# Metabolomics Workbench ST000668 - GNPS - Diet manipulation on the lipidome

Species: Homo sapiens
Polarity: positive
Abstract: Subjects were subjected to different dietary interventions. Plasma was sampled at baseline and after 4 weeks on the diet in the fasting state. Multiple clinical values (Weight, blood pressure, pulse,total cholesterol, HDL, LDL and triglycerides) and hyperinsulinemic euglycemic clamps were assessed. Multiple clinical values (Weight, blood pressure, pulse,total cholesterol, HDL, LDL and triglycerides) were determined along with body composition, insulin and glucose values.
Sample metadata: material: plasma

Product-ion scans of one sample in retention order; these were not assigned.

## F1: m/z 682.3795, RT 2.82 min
Peak	m/z (Th)	relative abundance %
1	268.2990	4
2	516.2743	10
3	525.1763	8
4	581.2399	38
5	626.2432	100
6	637.3016	80
7	680.1760	3

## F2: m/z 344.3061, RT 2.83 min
Peak	m/z (Th)	relative abundance %
1	58.0684	21
2	153.0684	2
3	268.2980	7
4	270.3097	3
5	326.2766	15
6	326.3454	22
7	326.3769	100
8	327.0760	14
9	344.3089	81

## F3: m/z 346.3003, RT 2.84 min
Peak	m/z (Th)	relative abundance %
1	58.0646	6
2	152.0631	4
3	268.3047	13
4	326.2736	11
5	326.3458	12
6	326.3777	69
7	327.0718	22
8	327.2068	2
9	344.3073	100
10	346.3033	11

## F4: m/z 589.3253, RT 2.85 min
Peak	m/z (Th)	relative abundance %
1	59.0622	32
2	119.0849	8
3	133.0642	4
4	263.1273	11
5	307.1171	3
6	397.2003	10
7	411.1775	5
8	531.2723	100
9	553.2549	28
10	576.3308	31
11	589.3251	38

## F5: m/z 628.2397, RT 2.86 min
Peak	m/z (Th)	relative abundance %
1	268.2979	3
2	339.2489	14
3	619.3840	5
4	619.4895	100
5	628.2416	40

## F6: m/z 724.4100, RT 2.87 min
Peak	m/z (Th)	relative abundance %
1	88.1119	16
2	337.0211	3
3	339.2492	3
4	393.0836	4
5	469.1155	3
6	516.2766	4
7	518.2722	3
8	525.1785	11
9	581.2410	34
10	619.3854	5
11	619.4881	100
12	628.2414	74
13	637.3035	71
14	637.4550	2
15	724.4061	66

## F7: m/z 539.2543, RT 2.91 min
Peak	m/z (Th)	relative abundance %
1	131.0842	3
2	159.0795	21
3	175.0147	5
4	181.0274	2
5	184.0723	14
6	185.0751	4
7	231.0782	4
8	240.0966	3
9	253.1240	2
10	256.2621	41
11	483.1877	4
12	508.3747	100
13	521.3782	3
14	522.4174	2
15	539.2535	38

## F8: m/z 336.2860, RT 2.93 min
Peak	m/z (Th)	relative abundance %
1	125.0980	6
2	133.1022	3
3	163.1519	5
4	265.2573	6
5	268.2991	19
6	282.2788	58
7	282.2987	9
8	286.3098	50
9	296.2962	18
10	314.3042	100
11	314.3377	44
12	336.2838	43

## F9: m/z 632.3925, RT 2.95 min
Peak	m/z (Th)	relative abundance %
1	102.1273	8
2	141.0191	2
3	151.0749	36
4	159.0778	5
5	175.0745	4
6	184.0722	3
7	237.1776	2
8	263.1246	7
9	282.2769	3
10	286.3061	2
11	314.3053	7
12	336.2906	4
13	397.2034	12
14	411.1826	4
15	417.3690	44
16	441.3723	4
17	482.3716	6
18	483.1952	4
19	531.2700	100
20	538.3840	32
21	539.2539	20
22	548.3034	7
23	548.4282	3
24	557.3781	14
25	575.5095	4
26	584.3051	15
27	610.4272	38
28	632.3857	5

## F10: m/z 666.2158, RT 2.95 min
Peak	m/z (Th)	relative abundance %
1	344.3066	7
2	346.3036	3
3	442.2831	2
4	552.2519	6
5	554.2490	10
6	556.2473	2
7	662.2211	18
8	664.2175	82
9	666.2151	100

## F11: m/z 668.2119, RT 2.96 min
Peak	m/z (Th)	relative abundance %
1	344.3058	6
2	346.3035	4
3	552.2479	3
4	554.2463	10
5	556.2474	5
6	662.2176	8
7	664.2166	42
8	666.2146	100
9	668.2124	37

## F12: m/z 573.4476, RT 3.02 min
Peak	m/z (Th)	relative abundance %
1	184.0717	15
2	413.2650	18
3	493.4070	3
4	510.3495	12
5	510.3909	100
6	510.4284	5
7	573.4417	31

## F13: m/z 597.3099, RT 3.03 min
Peak	m/z (Th)	relative abundance %
1	119.0848	3
2	263.1257	6
3	264.1305	4
4	307.1182	2
5	397.1981	4
6	398.2039	8
7	412.1828	5
8	510.3517	3
9	510.3876	11
10	531.2732	6
11	532.2747	100
12	537.2764	2
13	559.4678	4
14	562.4881	5
15	573.4455	6
16	577.3326	36
17	577.4808	5
18	579.4938	2
19	580.4989	2
20	597.3038	6

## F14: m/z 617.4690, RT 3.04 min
Peak	m/z (Th)	relative abundance %
1	165.0882	3
2	263.1261	4
3	264.1296	4
4	299.2543	2
5	317.2662	3
6	337.2336	7
7	397.1919	3
8	398.2032	6
9	403.2015	3
10	411.1812	4
11	412.1825	4
12	455.1353	3
13	510.3576	4
14	510.3894	15
15	531.2761	9
16	532.2749	100
17	537.2820	3
18	559.4616	3
19	562.4892	13
20	573.4467	10
21	577.3328	46
22	577.4777	4
23	579.4879	3
24	580.4985	3
25	597.3032	12
26	597.4455	67
27	597.5237	4
28	617.4708	82

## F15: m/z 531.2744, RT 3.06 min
Peak	m/z (Th)	relative abundance %
1	119.0855	100
2	133.0640	18
3	135.0798	2
4	149.0227	8
5	235.1476	3
6	243.1004	2
7	263.1269	10
8	284.2936	8
9	307.1160	4
10	391.2795	3
11	397.1993	10
12	411.1794	6
13	531.2712	98

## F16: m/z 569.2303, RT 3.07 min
Peak	m/z (Th)	relative abundance %
1	223.0626	3
2	285.0090	2
3	299.0616	3
4	355.0662	7
5	371.0992	9
6	397.1967	4
7	411.1814	3
8	419.1804	4
9	531.2698	37
10	534.4559	2
11	553.2515	100
12	554.2553	46
13	554.4550	2
14	569.2263	14

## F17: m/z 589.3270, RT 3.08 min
Peak	m/z (Th)	relative abundance %
1	59.0626	34
2	119.0847	4
3	133.0644	2
4	263.1262	9
5	307.1153	2
6	397.1976	9
7	411.1794	5
8	531.2703	100
9	553.2499	6
10	554.2552	4
11	576.3263	27
12	589.3226	40

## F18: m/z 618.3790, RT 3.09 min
Peak	m/z (Th)	relative abundance %
1	88.1126	24
2	119.0841	3
3	161.1305	3
4	263.1276	5
5	265.2160	2
6	279.2307	4
7	337.2322	2
8	338.2324	4
9	391.3575	5
10	397.2044	8
11	405.3688	7
12	411.1771	5
13	463.3792	3
14	523.4448	5
15	531.2707	100
16	541.4590	14
17	553.2570	8
18	554.2695	5
19	559.4673	93
20	569.2211	3
21	576.3289	30
22	577.4771	44
23	589.3230	89
24	589.4072	3
25	589.4333	5
26	594.4183	3
27	594.5035	14
28	618.3730	21

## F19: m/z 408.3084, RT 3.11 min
Peak	m/z (Th)	relative abundance %
1	149.0231	13
2	167.0322	2
3	236.1601	5
4	250.1769	12
5	266.1703	4
6	362.3002	3
7	367.2802	100
8	391.2834	3
9	408.3060	8

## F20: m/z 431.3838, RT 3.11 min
Peak	m/z (Th)	relative abundance %
1	149.0237	14
2	150.0895	3
3	173.1305	2
4	191.0685	3
5	195.1210	3
6	206.1495	3
7	228.1942	3
8	236.1609	10
9	244.1901	4
10	250.1761	23
11	266.1714	6
12	362.2973	7
13	367.2798	100
14	391.2838	11
15	406.2872	8
16	408.3084	16
17	431.3795	16

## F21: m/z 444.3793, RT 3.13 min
Peak	m/z (Th)	relative abundance %
1	59.0624	63
2	149.0234	20
3	167.0343	6
4	184.0730	5
5	228.1913	5
6	236.1617	5
7	250.1769	8
8	266.1657	7
9	324.2294	5
10	341.2341	18
11	342.2370	35
12	359.2436	9
13	360.2458	28
14	362.2979	6
15	367.2793	100
16	384.2500	17
17	384.2835	5
18	391.2844	33
19	401.3410	11
20	406.2938	8
21	408.3065	20
22	408.3484	6
23	419.3498	10
24	419.3818	6
25	431.3485	25
26	431.3817	26
27	436.3412	23
28	444.3775	34

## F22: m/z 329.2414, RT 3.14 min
Peak	m/z (Th)	relative abundance %
1	59.0627	1
2	284.2959	2
3	323.2169	1
4	323.2549	4
5	329.2415	100

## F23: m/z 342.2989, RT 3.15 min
Peak	m/z (Th)	relative abundance %
1	284.2950	3
2	296.2925	19
3	329.1782	4
4	329.2417	100
5	329.3159	5
6	342.2982	10

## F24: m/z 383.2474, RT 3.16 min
Peak	m/z (Th)	relative abundance %
1	253.2509	11
2	271.2596	6
3	284.2923	2
4	296.2910	32
5	304.2661	2
6	313.3085	2
7	323.2243	11
8	327.2876	49
9	328.0800	10
10	329.1807	4
11	329.2418	74
12	329.3246	5
13	341.2350	100
14	342.2979	18
15	345.2161	9
16	345.3027	18
17	355.2513	3
18	358.1104	2
19	359.2452	72
20	373.2605	2
21	377.2560	3

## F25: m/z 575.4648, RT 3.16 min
Peak	m/z (Th)	relative abundance %
1	253.2512	3
2	296.2920	10
3	323.2273	6
4	327.2899	19
5	328.0822	6
6	329.2415	34
7	329.2981	2
8	329.3271	3
9	331.3228	3
10	341.2348	100
11	342.2991	8
12	345.1471	3
13	345.2117	6
14	345.3051	15
15	355.2501	2
16	359.2455	64
17	364.2492	2
18	383.2019	3
19	383.2648	67
20	383.3290	48
21	384.2796	2
22	401.2609	4
23	401.2912	25
24	443.3006	3
25	443.3360	17
26	557.4530	9
27	558.4619	3
28	575.4605	82

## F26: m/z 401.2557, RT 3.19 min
Peak	m/z (Th)	relative abundance %
1	253.2513	19
2	271.2611	5
3	327.2871	100
4	331.3203	2
5	345.2979	48
6	351.3057	35
7	362.3256	7

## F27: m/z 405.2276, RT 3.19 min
Peak	m/z (Th)	relative abundance %
1	253.2498	11
2	271.2639	5
3	313.3083	3
4	327.2875	100
5	333.2824	2
6	345.2979	54
7	351.3047	32
8	359.2440	3
9	362.3178	4
10	362.3297	5
11	401.3369	2

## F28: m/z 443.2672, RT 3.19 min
Peak	m/z (Th)	relative abundance %
1	235.2494	3
2	253.2521	10
3	271.2597	4
4	323.2232	4
5	327.2174	7
6	327.2886	100
7	341.2355	35
8	345.2272	5
9	345.2987	43
10	351.3062	35
11	359.2458	21
12	362.3272	10
13	383.2411	8
14	383.2817	3
15	401.2602	6
16	401.2944	2
17	405.2548	3
18	405.3642	2
19	405.3764	3
20	443.2620	8

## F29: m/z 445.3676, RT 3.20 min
Peak	m/z (Th)	relative abundance %
1	253.2540	13
2	271.2644	4
3	313.3033	4
4	323.2250	2
5	326.2549	5
6	327.2217	17
7	327.2889	100
8	331.3191	6
9	341.2337	59
10	345.2289	15
11	345.2984	65
12	347.2333	3
13	351.3076	40
14	359.2455	33
15	361.2515	3
16	362.3262	7
17	364.2485	3
18	369.2611	3
19	383.2460	9
20	383.2820	11
21	401.2452	3
22	401.2898	6
23	405.2335	5
24	405.3690	3
25	423.2384	3
26	443.2081	3
27	443.2675	18
28	443.3237	25

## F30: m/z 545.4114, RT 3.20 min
Peak	m/z (Th)	relative abundance %
1	253.2503	6
2	295.2231	5
3	313.3080	10
4	327.2149	13
5	327.2884	100
6	331.3213	6
7	341.2368	34
8	341.2623	6
9	345.2262	10
10	345.2998	56
11	351.3078	43
12	359.2435	25
13	361.2544	4
14	362.3255	14
15	364.2651	4
16	383.2459	7
17	383.2793	35
18	387.2833	4
19	401.2550	5
20	401.2959	11
21	405.3922	4
22	424.2960	11
23	435.1707	4
24	443.2671	22
25	443.3060	10
26	443.3315	15
27	445.3610	30
28	545.4110	37

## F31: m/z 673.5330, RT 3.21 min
Peak	m/z (Th)	relative abundance %
1	203.1426	3
2	219.1739	100
3	329.2419	13
4	367.2807	2
5	580.3723	4
6	597.3990	40
7	673.5316	5

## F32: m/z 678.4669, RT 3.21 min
Peak	m/z (Th)	relative abundance %
1	184.0714	11
2	203.1432	4
3	219.1735	100
4	329.2409	54
5	367.2822	10
6	389.2711	4
7	524.3130	3
8	545.4178	3
9	562.4991	2
10	580.3715	9
11	597.3982	90
12	597.4450	9
13	631.4965	2
14	673.5050	2
15	673.5307	15
16	678.4656	33

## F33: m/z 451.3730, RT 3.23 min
Peak	m/z (Th)	relative abundance %
1	59.0694	3
2	301.1377	12
3	367.2756	10
4	413.2150	8
5	413.2632	100
6	413.3182	8
7	451.3730	78

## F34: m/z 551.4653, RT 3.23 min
Peak	m/z (Th)	relative abundance %
1	301.1367	6
2	367.2838	7
3	413.2634	100
4	451.2953	14
5	451.3743	69
6	533.4456	4
7	533.4552	4
8	551.4629	4

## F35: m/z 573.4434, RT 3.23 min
Peak	m/z (Th)	relative abundance %
1	59.0639	2
2	133.1022	4
3	189.0245	3
4	301.1401	3
5	371.3631	3
6	389.2590	5
7	413.2635	83
8	413.3076	5
9	413.3234	2
10	416.3589	9
11	451.3723	61
12	533.4626	15
13	551.2458	2
14	551.3976	18
15	551.4319	12
16	551.4546	6
17	573.4469	100

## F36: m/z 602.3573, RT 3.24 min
Peak	m/z (Th)	relative abundance %
1	166.0217	3
2	219.1730	3
3	265.2165	2
4	279.2307	4
5	293.2484	2
6	307.2659	2
7	384.1940	2
8	389.3690	2
9	405.3716	6
10	413.2643	18
11	413.3069	1
12	419.3864	4
13	449.3575	2
14	451.3750	10
15	459.3845	2
16	463.3730	1
17	477.3842	2
18	497.4491	2
19	513.4570	2
20	523.4443	3
21	541.4578	5
22	551.4286	3
23	559.4689	37
24	573.4451	36
25	577.4794	21
26	594.3630	2
27	594.4885	11
28	602.3527	100

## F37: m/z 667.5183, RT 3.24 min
Peak	m/z (Th)	relative abundance %
1	219.1709	2
2	327.2222	2
3	339.2484	13
4	341.2327	5
5	359.2469	3
6	384.1855	2
7	413.2639	5
8	451.3694	3
9	523.4493	2
10	541.4595	2
11	551.4294	2
12	559.4688	11
13	573.4451	15
14	577.4775	8
15	594.4691	2
16	594.4967	3
17	602.3528	57
18	602.4792	9
19	607.4952	7
20	619.3302	19
21	619.4874	100
22	667.5128	18

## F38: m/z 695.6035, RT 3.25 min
Peak	m/z (Th)	relative abundance %
1	327.2174	3
2	339.2491	10
3	341.2344	9
4	345.2288	2
5	350.3023	4
6	351.3064	100
7	359.2433	4
8	413.2645	4
9	451.3699	4
10	541.4661	2
11	559.4667	11
12	573.4427	13
13	577.4797	7
14	594.4720	3
15	602.3534	52
16	602.4791	11
17	607.4931	8
18	619.3293	18
19	619.4879	95
20	635.4475	4
21	667.5130	32
22	695.5969	29

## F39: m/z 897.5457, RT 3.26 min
Peak	m/z (Th)	relative abundance %
1	184.0724	26
2	339.2458	2
3	351.3062	56
4	451.3678	3
5	553.2523	66
6	553.4281	3
7	559.4639	2
8	573.4434	5
9	577.4771	3
10	580.5521	3
11	602.3516	21
12	602.4843	3
13	619.3345	6
14	619.4873	36
15	635.4517	2
16	667.5181	13
17	667.5474	3
18	695.3574	9
19	695.5987	22
20	778.5359	18
21	796.5423	45
22	814.5548	100
23	814.6445	2
24	897.5490	21

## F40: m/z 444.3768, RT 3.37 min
Peak	m/z (Th)	relative abundance %
1	59.0621	95
2	149.0224	100
3	164.1040	4
4	167.0324	17
5	178.1191	7
6	191.0694	8
7	192.1338	5
8	206.1493	11
9	209.0802	9
10	220.1662	10
11	222.1810	7
12	236.1601	36
13	248.1618	5
14	250.1774	60
15	266.1711	20
16	279.1592	15
17	294.1659	5
18	317.2836	8
19	328.2210	5
20	334.3110	15
21	342.2359	13
22	359.2460	6
23	360.2482	5
24	362.3034	17
25	391.2833	64
26	391.3439	4
27	408.3042	36
28	444.3771	34

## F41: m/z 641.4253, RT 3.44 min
Peak	m/z (Th)	relative abundance %
1	219.1734	30
2	220.1743	3
3	319.2219	2
4	321.2374	4
5	367.2804	60
6	367.3115	2
7	546.4924	4
8	599.4626	100
9	641.4205	9

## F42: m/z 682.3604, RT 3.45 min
Peak	m/z (Th)	relative abundance %
1	353.1859	3
2	581.2751	9
3	637.3167	100
4	654.3323	16
5	682.3630	35

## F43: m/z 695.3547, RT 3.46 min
Peak	m/z (Th)	relative abundance %
1	59.0616	8
2	353.1876	4
3	581.2732	10
4	637.3193	100
5	654.3290	10
6	682.3601	72
7	695.3569	49

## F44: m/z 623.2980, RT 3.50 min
Peak	m/z (Th)	relative abundance %
1	59.0622	15
2	149.0258	6
3	167.0334	6
4	184.0708	9
5	279.1522	6
6	279.2310	28
7	284.2939	35
8	301.1425	5
9	326.3044	5
10	391.2844	42
11	405.3739	6
12	413.2649	100
13	425.3211	17
14	436.3386	39
15	463.3727	5
16	523.4490	6
17	532.2743	16
18	541.4572	16
19	552.4006	68
20	559.4672	61
21	560.4665	5
22	577.3370	19
23	577.4834	59
24	594.3937	8
25	594.4478	6
26	594.4780	7
27	594.5121	8
28	623.2980	28

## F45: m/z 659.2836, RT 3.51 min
Peak	m/z (Th)	relative abundance %
1	279.1569	6
2	279.2295	22
3	280.2332	5
4	284.2931	18
5	326.3023	5
6	391.2825	18
7	391.3467	6
8	405.3711	5
9	413.2646	77
10	413.3073	8
11	425.3223	12
12	435.3443	6
13	436.3414	31
14	463.3824	6
15	523.4531	10
16	532.2783	14
17	534.4031	5
18	541.4602	8
19	552.4000	44
20	559.4689	48
21	560.4656	6
22	577.4818	43
23	594.4983	8
24	623.3004	29
25	623.3948	5
26	623.4620	20
27	623.5362	19
28	659.2879	100

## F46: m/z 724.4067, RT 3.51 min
Peak	m/z (Th)	relative abundance %
1	88.1127	7
2	279.1505	2
3	279.2312	5
4	284.2929	7
5	391.2852	9
6	413.2657	18
7	425.3182	6
8	436.3458	8
9	532.2772	3
10	541.4532	3
11	552.4016	14
12	559.4700	12
13	577.3310	4
14	577.4819	13
15	623.2792	2
16	623.3014	9
17	623.3862	2
18	623.4498	4
19	623.5223	2
20	659.2949	100
21	659.5153	3
22	677.2959	5
23	719.3376	5
24	724.4042	16

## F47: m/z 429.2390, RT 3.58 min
Peak	m/z (Th)	relative abundance %
1	59.0630	5
2	132.1386	24
3	149.0282	9
4	151.1454	6
5	267.2706	13
6	341.2852	13
7	341.3071	41
8	342.0958	71
9	359.2045	18
10	359.2412	9
11	359.3069	16
12	429.2328	100

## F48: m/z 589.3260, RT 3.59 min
Peak	m/z (Th)	relative abundance %
1	59.0621	78
2	165.0917	4
3	248.0857	2
4	341.3047	7
5	342.0963	9
6	359.1649	4
7	359.2405	4
8	384.3295	4
9	429.2371	48
10	429.2839	8
11	429.3725	4
12	589.3226	100

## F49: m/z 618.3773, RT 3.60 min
Peak	m/z (Th)	relative abundance %
1	88.1127	14
2	341.3029	7
3	342.0949	3
4	359.2128	5
5	359.2931	4
6	384.3324	3
7	429.2411	34
8	429.3210	7
9	429.3751	4
10	531.2620	2
11	571.4474	3
12	589.2151	5
13	589.3240	100
14	589.4262	16
15	589.4624	2
16	589.4919	4
17	618.3793	40

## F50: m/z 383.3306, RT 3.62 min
Peak	m/z (Th)	relative abundance %
1	135.1237	2
2	149.1307	3
3	157.1000	3
4	163.1506	4
5	205.1942	3
6	254.2455	2
7	275.2722	8
8	293.1792	3
9	293.2849	17
10	310.2203	3
11	310.3084	100
12	365.3214	4
13	383.3285	81

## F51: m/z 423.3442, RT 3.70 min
Peak	m/z (Th)	relative abundance %
1	298.3085	53
2	301.1387	8
3	356.3512	13
4	413.2631	100
5	423.3417	11
